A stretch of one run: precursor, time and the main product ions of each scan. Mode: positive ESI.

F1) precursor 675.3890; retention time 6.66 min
102.0675	59
111.0395	31
124.0800	69
133.0849	63
134.0879	32
144.0767	56
146.0922	40
155.1031	57
166.0871	85
168.1032	31
175.0868	30
177.1103	100
190.1201	43
197.0831	27
221.1328	26
232.1308	44
233.0684	26
569.3040	36

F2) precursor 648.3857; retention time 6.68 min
102.0656	39
124.0791	40
133.0853	100
144.0776	54
145.0187	15
146.0952	42
166.0878	41
177.1120	68
178.1197	14
188.1046	27
189.0410	18
190.1238	16
193.0611	15
233.0655	23
254.1458	26
262.1214	16
481.2635	18
520.2927	15

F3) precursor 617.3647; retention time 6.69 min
102.0677	45
117.0885	27
124.0803	44
131.0625	28
133.0865	100
146.0903	57
155.0945	32
166.0916	39
177.1105	71
188.0989	38
190.1177	32
221.1373	30
233.0707	37
287.1382	35
393.9756	46
475.9919	28
540.0054	33
558.0190	32

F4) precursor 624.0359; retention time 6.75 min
102.0663	1
125.9910	1
133.0846	2
177.1115	1
289.9416	1
331.9537	2
351.9597	2
393.9710	4
413.9755	2
415.9716	2
455.9892	4
475.9916	3
477.9891	5
540.0038	14
541.0048	2
558.0159	5
622.0284	100
624.0327	3

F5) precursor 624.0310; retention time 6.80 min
177.1082	1
289.9402	2
329.9598	1
331.9513	4
351.9590	2
353.9499	1
393.9706	3
413.9764	2
415.9733	3
455.9873	3
457.9849	1
475.9921	4
477.9910	5
540.0053	16
541.0096	2
558.0165	4
622.0293	100
624.0314	4

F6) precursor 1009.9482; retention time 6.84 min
120.0799	100
129.1023	80
187.0687	53
216.1003	43
240.1338	41
241.0863	39
244.0915	37
364.1504	54
573.8733	39
574.3692	36
712.3649	39
716.4472	76
716.9420	48
717.4437	48
823.5045	78
824.0128	50
824.5046	59
840.3953	59

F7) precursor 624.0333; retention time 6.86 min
287.9497	1
331.9525	2
351.9554	2
393.9695	3
394.9695	1
411.9780	1
413.9774	3
415.9704	2
455.9875	3
457.9783	1
475.9919	4
477.9889	5
540.0035	11
541.0079	2
558.0161	4
622.0283	100
624.0314	3

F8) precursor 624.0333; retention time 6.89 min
274.9302	1
291.9373	1
331.9561	1
351.9578	1
353.9554	1
354.9394	1
393.9692	4
395.9714	1
413.9763	3
415.9739	2
455.9863	4
475.9935	4
477.9900	6
540.0051	13
541.0046	1
558.0185	4
622.0289	100
624.0291	4

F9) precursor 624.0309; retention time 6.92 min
269.9369	1
289.9420	2
331.9527	2
351.9590	1
352.9460	1
393.9699	4
413.9751	2
415.9701	3
455.9890	3
457.9813	1
475.9931	5
477.9862	6
478.9919	1
540.0057	12
541.0093	2
558.0166	3
622.0295	100
624.0340	2

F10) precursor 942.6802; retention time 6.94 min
120.0799	100
129.1022	63
173.1261	27
187.0689	33
216.0961	49
241.0809	21
242.1475	29
259.1034	21
277.1179	28
364.1499	21
477.2330	20
630.4163	25
716.4383	35
716.9477	38
772.9894	26
823.5094	47
824.0089	29
889.0336	24

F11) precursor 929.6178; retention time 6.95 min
110.0700	38
120.0798	50
129.1030	100
136.0753	49
186.0867	24
187.0635	27
201.0853	33
213.0882	29
244.1086	22
341.1488	23
365.1725	29
486.2318	22
488.2834	24
515.2925	25
561.2209	25
801.3759	23
812.7584	26
813.1176	29

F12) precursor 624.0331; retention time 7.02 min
245.9359	1
289.9444	2
331.9530	3
333.9491	1
351.9584	1
393.9691	3
413.9771	3
415.9738	2
455.9839	3
457.9868	1
475.9942	3
477.9887	7
478.9853	2
540.0052	14
541.0099	3
558.0169	4
622.0291	100
624.0309	3

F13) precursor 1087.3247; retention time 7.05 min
120.0800	100
129.1037	65
173.1277	44
216.0967	46
227.1024	41
231.1066	41
259.1053	49
286.1389	41
356.1426	44
516.3207	56
772.9806	64
823.5168	60
824.0080	57
840.3927	76
889.0276	88
988.5657	57
1047.0938	72
1047.6007	79

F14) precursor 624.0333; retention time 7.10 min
204.9732	1
269.9362	1
331.9551	2
351.9574	2
373.9651	1
393.9685	3
395.9612	1
413.9756	3
415.9748	1
455.9861	3
457.9847	2
475.9917	2
477.9887	6
540.0052	13
541.0069	2
558.0159	7
622.0293	100
624.0348	3

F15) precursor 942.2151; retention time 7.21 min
120.0807	99
129.1012	100
187.0681	51
199.0808	36
213.0855	34
216.0978	46
259.1031	42
277.1174	32
286.1378	37
346.1351	37
356.1656	43
716.4413	69
716.9424	45
772.9779	34
773.4818	38
823.5068	57
824.0083	36
824.5099	39

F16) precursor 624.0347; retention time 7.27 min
269.9390	1
290.9295	2
329.9593	2
331.9533	2
333.9459	1
351.9578	1
393.9697	3
395.9664	2
413.9733	2
415.9738	2
455.9894	3
475.9922	3
477.9875	6
540.0051	15
541.0042	3
558.0133	4
622.0286	100
624.0345	2

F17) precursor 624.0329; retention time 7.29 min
269.9364	1
289.9413	1
331.9522	2
333.9509	1
351.9608	2
393.9671	5
395.9685	1
413.9726	3
415.9731	2
455.9855	2
457.9876	1
475.9927	4
477.9890	7
540.0042	16
541.0058	2
558.0139	6
622.0290	100
624.0336	2

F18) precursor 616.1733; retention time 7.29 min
131.0033	9
133.0828	17
166.0878	9
218.0981	9
320.8182	11
460.6962	9
515.0125	10
523.0258	10
535.5513	9
541.0045	10
544.1569	9
557.1747	38
558.1677	22
558.2632	11
559.1790	10
566.9349	10
614.1789	23
616.1749	100

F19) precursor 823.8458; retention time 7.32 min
110.0713	89
129.1026	100
130.0636	30
136.0752	43
159.0910	70
173.1261	28
201.0888	26
240.0932	33
240.1291	30
244.0952	28
286.1330	31
287.0884	27
288.1328	27
466.2536	30
500.2255	30
728.3828	31
812.4293	50
812.7649	29

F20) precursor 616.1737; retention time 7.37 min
102.0657	9
117.0410	8
124.0790	10
133.0853	13
188.1127	8
202.1303	8
232.1287	8
381.1972	9
407.0175	9
415.8583	8
419.2134	8
543.1408	9
557.1572	36
558.1563	19
558.1658	10
593.8361	8
614.1891	24
616.1761	100

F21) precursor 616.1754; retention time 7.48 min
136.0791	10
237.9866	10
273.1419	10
298.8841	10
397.1883	11
404.8927	11
442.8083	10
483.3699	11
484.5652	11
494.3929	10
496.5504	10
503.3098	11
515.8486	12
542.3945	10
543.1396	14
557.1642	41
558.1770	18
616.1763	100

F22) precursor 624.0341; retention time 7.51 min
331.9518	1
373.9671	1
393.9707	4
395.9671	1
413.9769	2
415.9745	2
416.9613	1
455.9873	2
475.9908	4
477.9871	5
478.9811	1
540.0058	14
541.0075	2
558.0121	6
622.0289	100
624.0358	3

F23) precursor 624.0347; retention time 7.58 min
247.9367	1
289.9439	2
331.9556	3
351.9637	2
393.9693	5
395.9671	1
413.9767	1
415.9728	2
455.9874	3
457.9849	2
475.9931	4
477.9897	5
540.0052	15
541.0067	2
558.0165	5
559.0192	1
622.0285	100
624.0319	4

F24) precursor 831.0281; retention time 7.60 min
110.0703	60
120.0786	100
129.1011	82
136.0751	42
159.0882	56
169.0943	28
211.1475	30
213.0827	42
216.0957	38
231.0979	28
242.1475	41
259.1006	51
285.1479	31
330.1803	34
391.1590	31
398.2461	31
410.2433	32
824.0272	32

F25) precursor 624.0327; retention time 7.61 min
274.9292	1
291.9351	1
331.9531	2
351.9628	2
353.9495	1
393.9705	3
413.9779	2
415.9742	2
455.9850	3
457.9823	1
475.9948	4
477.9899	7
540.0056	15
541.0036	2
558.0176	3
622.0298	100
624.0311	3

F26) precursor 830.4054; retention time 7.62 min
110.0698	48
120.0820	100
129.1024	95
159.0921	46
171.1116	25
173.0927	29
187.0678	28
188.1075	32
215.1400	37
216.1019	37
227.1076	26
231.0977	41
259.1037	37
277.1254	33
412.2390	27
524.8422	30
539.2935	25
753.4126	26

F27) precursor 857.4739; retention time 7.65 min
110.0707	27
120.0792	100
129.1014	61
130.0623	48
159.0921	51
169.0977	31
184.0723	33
228.1400	30
242.1888	28
252.1241	48
260.1370	31
300.1491	27
326.1266	28
342.2209	27
402.2041	26
553.3556	29
784.4102	27
799.7422	38

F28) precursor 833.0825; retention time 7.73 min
101.0722	32
120.0802	99
129.1011	100
136.0768	58
159.0900	29
171.1532	32
185.1244	45
185.1610	34
213.0836	31
216.0971	30
217.0920	28
259.1083	51
298.1713	28
326.1734	29
631.3890	28
716.4428	36
773.4609	28
823.5167	32

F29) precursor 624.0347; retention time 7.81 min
267.9416	1
289.9418	1
329.9537	1
331.9540	2
351.9589	1
354.9401	1
393.9708	4
413.9759	2
415.9705	3
455.9859	3
475.9910	3
477.9905	5
540.0046	13
541.0052	2
558.0156	5
602.0217	1
622.0281	100
624.0340	3

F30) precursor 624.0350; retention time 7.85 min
289.9420	2
331.9535	2
349.9638	1
351.9588	2
393.9691	3
395.9613	1
413.9822	3
415.9736	3
416.9618	1
455.9892	3
457.9828	2
475.9909	4
477.9899	4
540.0049	15
541.0042	3
558.0150	5
622.0298	100
624.0343	3

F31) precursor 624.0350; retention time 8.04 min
125.9914	1
290.9289	1
331.9485	1
351.9574	1
393.9669	5
395.9657	1
413.9754	3
415.9734	3
455.9839	4
475.9943	3
477.9877	6
478.9865	2
540.0076	15
541.0106	2
558.0139	5
559.0104	1
622.0300	100
624.0314	3

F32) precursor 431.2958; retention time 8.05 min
164.9914	9
165.9233	7
166.9400	7
172.9461	8
182.9945	7
215.1775	7
236.0746	8
259.9958	7
303.6755	7
310.0625	7
332.7444	7
333.6854	7
353.8830	8
361.2706	8
370.8240	7
382.9168	7
420.8696	8
431.2972	100

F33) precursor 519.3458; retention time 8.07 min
103.0641	6
104.1062	9
146.0865	6
184.0712	45
193.9969	6
237.9344	6
332.9768	7
343.8797	6
348.2968	6
352.8558	6
371.3170	6
374.8514	6
374.9516	7
377.8477	6
378.6952	7
411.8946	6
441.2475	6
519.3492	100

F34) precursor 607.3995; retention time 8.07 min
124.0813	5
159.0712	5
166.0799	5
175.0857	5
185.0815	5
188.0990	6
190.1135	5
238.9301	5
262.1310	5
323.0789	5
336.8156	5
390.3403	5
421.7969	5
423.9496	6
440.8421	5
511.3924	5
605.3470	6
607.3995	100

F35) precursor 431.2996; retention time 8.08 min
99.9855	11
132.9560	12
136.9200	10
171.9085	11
194.0041	10
195.9087	11
196.8793	11
201.9889	11
219.8801	11
260.9787	13
270.9918	10
312.9710	11
333.9181	14
336.8959	12
353.8418	13
367.0471	11
379.8968	10
431.2977	100

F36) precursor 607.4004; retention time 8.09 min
124.0790	6
197.1473	7
198.9765	6
243.0608	7
298.1311	6
333.9762	7
356.7491	9
363.8474	6
371.2188	7
426.9093	6
445.4380	8
499.8198	6
509.4633	6
522.3419	6
522.8105	8
525.8273	7
600.7382	8
607.4014	100

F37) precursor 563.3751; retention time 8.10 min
102.0644	7
137.0652	9
205.0981	6
221.0059	7
254.0928	6
274.9081	7
296.8884	6
353.1570	7
357.3772	6
380.1993	6
383.9573	6
402.4249	6
402.8716	6
420.3756	6
422.9216	6
447.0861	6
498.0549	6
563.3758	100

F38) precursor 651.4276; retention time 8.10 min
88.9582	12
136.0791	9
138.0643	8
146.0624	9
157.0918	9
186.0059	8
312.8865	8
313.8977	8
329.9946	9
359.9439	8
448.2992	8
471.2778	9
477.8851	9
519.4575	9
604.3190	10
612.5615	10
626.9744	11
651.4258	100

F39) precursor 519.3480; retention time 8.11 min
104.1095	9
166.0617	7
184.0712	20
202.9149	7
216.9652	9
221.0059	8
255.9457	7
256.0572	8
274.9771	8
303.3704	8
313.9082	8
339.8796	9
352.3011	8
391.1861	8
396.1022	8
405.0526	11
410.8249	8
519.3489	100

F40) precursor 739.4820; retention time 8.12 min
100.0751	19
101.0711	25
103.0535	22
110.0730	15
120.0758	28
129.1028	36
130.0666	19
157.0644	15
159.0912	17
278.1180	22
283.1874	15
353.2730	14
432.0319	15
577.9442	14
592.0383	15
622.0289	16
736.8456	16
739.4792	100

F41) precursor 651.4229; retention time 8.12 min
174.0970	12
207.1582	10
338.9337	11
399.0428	10
460.9229	13
465.4417	11
472.2808	10
472.8086	11
515.2928	10
519.8614	10
521.0010	11
536.9850	10
537.2110	12
568.1348	11
572.1900	10
583.1183	12
622.0281	12
651.4243	100

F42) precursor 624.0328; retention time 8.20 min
311.9436	1
331.9520	1
333.9456	1
351.9636	1
353.9559	1
393.9695	4
413.9796	3
415.9713	2
455.9835	2
475.9919	4
477.9896	4
540.0052	14
541.0089	2
558.0182	4
622.0294	100
624.0305	2

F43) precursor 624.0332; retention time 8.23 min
269.9361	2
289.9414	2
290.9294	1
291.9381	1
331.9507	3
373.9642	1
393.9688	2
413.9751	3
415.9754	3
455.9872	4
457.9843	2
475.9901	4
477.9864	6
540.0061	12
541.0033	2
558.0165	6
622.0294	100
624.0395	4

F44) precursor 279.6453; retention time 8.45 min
104.1062	15
112.0127	10
118.9226	16
125.0013	26
136.9304	54
153.0250	11
154.9409	21
162.9433	38
166.9425	12
180.9579	21
184.0708	100
192.9527	23
198.9674	13
210.9642	30
222.0103	11
240.0996	19
241.1068	14
250.1175	12

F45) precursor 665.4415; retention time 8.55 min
152.9561	4
253.0786	3
258.9682	3
293.8714	5
304.1230	4
311.1706	4
327.8684	4
382.9361	3
477.8591	3
485.9021	3
494.4769	4
499.0190	4
502.9343	4
528.3585	3
593.9815	3
622.0306	15
644.3705	4
665.4428	100

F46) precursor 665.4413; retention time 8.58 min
130.1006	4
144.0822	5
310.9323	5
335.0683	4
353.4114	4
412.5007	5
434.5299	5
465.2786	4
478.0899	6
495.1500	5
497.8596	6
559.0256	4
560.5560	5
622.0311	12
623.0368	6
624.2117	5
660.6490	5
665.4440	100

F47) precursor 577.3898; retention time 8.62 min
184.0756	6
214.9881	5
221.1123	5
232.1343	6
256.1147	6
265.0846	5
271.9756	7
300.9143	5
342.9247	6
411.9097	5
427.2427	5
438.2220	7
449.1929	5
455.4319	7
515.1891	5
535.3492	5
553.9506	6
577.3898	100

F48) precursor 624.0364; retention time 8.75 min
125.9917	1
289.9404	1
290.9236	1
291.9365	2
351.9577	1
393.9714	4
413.9786	2
415.9698	3
455.9875	4
457.9800	1
475.9927	3
477.9904	5
478.9861	1
540.0044	14
541.0063	2
558.0106	5
622.0289	100
624.0320	4

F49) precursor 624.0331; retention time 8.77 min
289.9402	2
331.9512	3
351.9561	1
353.9532	1
393.9702	4
413.9784	2
415.9719	2
416.9559	1
455.9872	4
475.9916	3
477.9877	6
478.9865	1
494.0130	1
540.0044	12
541.0089	2
558.0170	5
622.0287	100
624.0271	4

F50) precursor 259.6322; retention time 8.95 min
49.0476	10
98.9811	12
102.9223	12
118.9211	66
120.9160	10
124.0370	9
136.9299	100
138.9331	9
140.9180	10
152.9538	10
154.9405	20
162.9502	10
172.9508	21
192.9575	22
207.8722	10
210.9636	14
214.9881	10
237.9806	10

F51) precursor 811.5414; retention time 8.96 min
104.1080	17
120.0444	8
124.1102	9
131.0058	8
171.1137	8
184.0722	12
335.6844	8
374.1737	10
418.1916	13
432.4914	9
463.2376	9
540.6534	9
622.6169	8
649.1796	8
662.8149	9
785.4161	10
803.4283	8
811.5383	100

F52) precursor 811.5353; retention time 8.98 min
120.0761	8
136.0734	14
157.1293	9
160.1322	10
193.0661	8
222.1495	10
288.9149	8
322.9537	9
547.1978	9
594.3554	8
599.5340	9
600.7383	10
620.2551	9
622.0289	10
673.4893	8
748.1473	9
753.0436	8
811.5356	100

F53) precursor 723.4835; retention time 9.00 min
131.0672	4
313.6686	5
339.2856	4
376.1203	5
422.2468	4
427.2344	4
431.2877	4
513.7265	4
525.6223	4
563.3113	4
585.1676	4
588.6246	4
609.7524	4
623.6302	4
656.3847	4
707.6333	4
719.8358	4
723.4835	100

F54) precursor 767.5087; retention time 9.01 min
104.1123	11
129.0998	16
268.1946	7
321.1965	7
368.3563	7
399.7191	7
406.1911	7
495.1191	7
553.2529	7
605.9888	7
612.9608	7
614.8840	7
660.5316	7
660.6697	7
704.0642	7
754.3787	7
764.6611	7
767.5131	100

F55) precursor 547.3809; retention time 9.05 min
104.1063	2
146.0918	2
152.0588	2
155.1001	1
166.0899	1
184.0700	3
285.0174	1
340.2980	2
341.3011	2
354.8795	2
372.8692	1
383.0920	2
388.9966	2
459.2278	2
485.2636	2
486.2628	2
535.7726	2
547.3812	100

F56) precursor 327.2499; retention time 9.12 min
102.0921	8
140.9297	9
144.0824	8
159.1113	8
167.0867	7
198.9288	7
198.9513	8
203.9113	11
221.0710	8
228.9281	9
232.9780	9
234.9201	9
237.9958	10
254.9756	10
256.9657	8
284.2448	8
310.3114	8
327.2496	100

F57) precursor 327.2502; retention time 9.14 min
101.9473	8
104.1068	8
122.9179	9
136.9301	9
149.9801	12
152.9832	9
158.9055	10
204.9243	9
205.0781	11
223.0670	12
224.9048	8
226.2545	12
239.1086	12
243.8932	8
265.9438	8
267.2640	8
274.9112	8
327.2473	100

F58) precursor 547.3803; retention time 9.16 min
104.1047	14
124.9962	6
182.0533	6
184.0711	32
210.9681	8
246.8391	8
269.9148	6
287.9987	6
298.9081	7
324.9810	7
333.0602	7
441.1901	14
460.2282	9
467.5737	8
468.0687	7
475.2200	10
502.2422	7
547.3808	100

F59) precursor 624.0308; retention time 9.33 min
168.0013	1
290.9315	1
291.9368	2
309.9501	1
349.9648	1
351.9616	2
353.9566	1
393.9686	3
395.9720	1
413.9798	3
455.9881	3
475.9927	3
477.9879	6
540.0052	13
541.0042	3
558.0189	4
622.0294	100
624.0321	3

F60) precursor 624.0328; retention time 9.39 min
269.9394	2
274.9293	1
289.9455	1
329.9561	2
331.9518	1
351.9589	2
353.9565	1
393.9716	4
413.9779	2
415.9738	2
455.9854	3
475.9931	3
477.9892	6
540.0060	13
541.0056	2
558.0142	4
622.0304	100
624.0280	3

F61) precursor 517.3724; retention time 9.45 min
136.9325	10
184.0721	11
188.1074	9
198.0988	12
217.0121	10
234.9293	9
287.9651	10
291.9947	9
314.1482	9
323.9631	9
347.1538	11
351.8941	10
366.9026	10
369.9738	10
375.0942	9
397.2521	12
504.1497	9
517.3746	100

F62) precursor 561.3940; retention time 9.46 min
144.0872	11
175.0858	13
184.0691	28
195.0879	13
205.0810	13
276.9543	12
279.9051	16
280.1164	14
313.0450	13
342.2468	12
384.7144	12
394.4642	12
401.7150	11
438.2405	13
439.9025	11
504.7666	12
532.9067	12
561.3958	100

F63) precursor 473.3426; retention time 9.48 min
101.9534	8
177.1354	8
216.9902	8
253.0028	9
292.9547	9
303.1072	8
311.1114	9
311.9334	8
337.9417	9
341.3969	9
353.1947	8
382.0763	8
386.8841	8
402.3896	8
403.2004	8
419.4827	8
421.1638	8
473.3426	100

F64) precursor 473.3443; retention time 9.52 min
146.0698	7
149.0336	7
174.9069	7
226.9062	7
239.9312	7
261.1269	8
310.1574	7
323.2115	12
353.1050	8
354.9212	7
357.9120	8
367.0665	8
377.4185	8
403.3444	7
405.0850	7
443.0809	7
471.3345	7
473.3423	100

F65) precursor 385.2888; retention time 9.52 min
101.9494	7
121.0058	7
128.9910	8
137.0560	8
159.9435	8
191.9760	9
229.9201	8
249.8094	8
252.9681	8
262.9503	8
265.9049	9
271.0084	8
313.9509	9
325.1645	8
332.2185	8
368.2724	8
383.3028	10
385.2919	100

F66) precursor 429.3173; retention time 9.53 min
145.0133	13
189.9819	10
205.1153	9
211.9263	11
240.0976	9
242.9959	11
258.9573	10
274.9278	10
276.9246	10
284.9269	10
309.2327	10
309.9261	10
310.3571	11
423.8228	10
426.3587	13
427.2756	10
427.3603	20
429.3171	100

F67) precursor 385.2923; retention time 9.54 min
140.9959	7
175.8900	7
182.9892	8
190.9212	7
197.9449	7
204.9329	6
217.0621	7
217.1149	7
222.9661	9
223.8913	7
266.9023	7
296.1895	7
309.9541	7
346.9055	8
347.8848	8
360.2444	8
373.9620	11
385.2913	100

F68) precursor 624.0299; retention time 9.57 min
287.9423	1
289.9456	1
331.9511	2
351.9622	1
393.9702	4
413.9758	3
415.9739	1
416.9547	1
455.9836	1
475.9942	3
477.9882	6
478.9841	1
540.0067	12
541.0101	1
558.0151	3
559.0155	1
622.0297	100
624.0276	2

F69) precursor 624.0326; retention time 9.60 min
269.9372	2
289.9405	2
331.9562	2
349.9724	1
351.9592	2
352.9431	1
353.9571	2
393.9708	2
413.9795	2
415.9730	2
455.9827	4
475.9951	4
477.9875	7
540.0036	12
541.0089	3
558.0153	5
622.0294	100
624.0316	4

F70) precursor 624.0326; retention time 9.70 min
269.9331	1
287.9478	1
291.9419	1
311.9487	1
351.9619	1
353.9601	1
393.9697	3
413.9742	3
415.9723	2
455.9865	3
475.9905	3
477.9868	5
540.0040	12
541.0126	2
558.0154	6
559.0253	1
622.0289	100
624.0341	4

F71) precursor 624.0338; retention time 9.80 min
269.9357	1
289.9448	1
292.9197	1
309.9499	1
331.9552	2
351.9593	1
393.9694	3
413.9763	2
415.9720	2
455.9884	3
457.9818	2
475.9926	3
477.9881	8
540.0056	15
541.0046	2
558.0142	5
622.0291	100
624.0306	3

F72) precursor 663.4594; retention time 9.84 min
151.1010	12
184.0721	26
253.0471	10
277.1034	12
321.0253	10
392.9360	13
406.3877	11
418.9244	12
421.8624	10
451.0888	12
477.9247	11
508.4710	13
538.3050	11
558.5083	11
560.8577	10
616.3753	15
622.0159	19
663.4600	100

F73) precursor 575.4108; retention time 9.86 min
144.0729	9
172.0757	9
205.0697	8
283.8865	9
302.1654	9
321.3107	9
341.7795	9
354.2165	9
355.1498	9
362.9485	9
374.9428	11
386.8684	10
444.3972	9
448.7165	11
481.6652	9
521.0059	9
553.5667	9
575.4069	100

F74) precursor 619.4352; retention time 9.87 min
269.9359	11
287.9468	18
290.9224	12
311.9486	11
331.9529	12
351.9620	20
393.9714	34
395.9723	12
413.9737	23
415.9738	14
455.9893	19
457.9806	12
475.9949	35
477.9896	67
540.0069	100
541.0009	11
558.0227	45
619.4376	61

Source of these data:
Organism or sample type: Homo sapiens
Instrument: maXis
Material: gastrointestinal mucosal biopsy or stool
Method: aqueous extract, maXis
Dataset: Human dataset
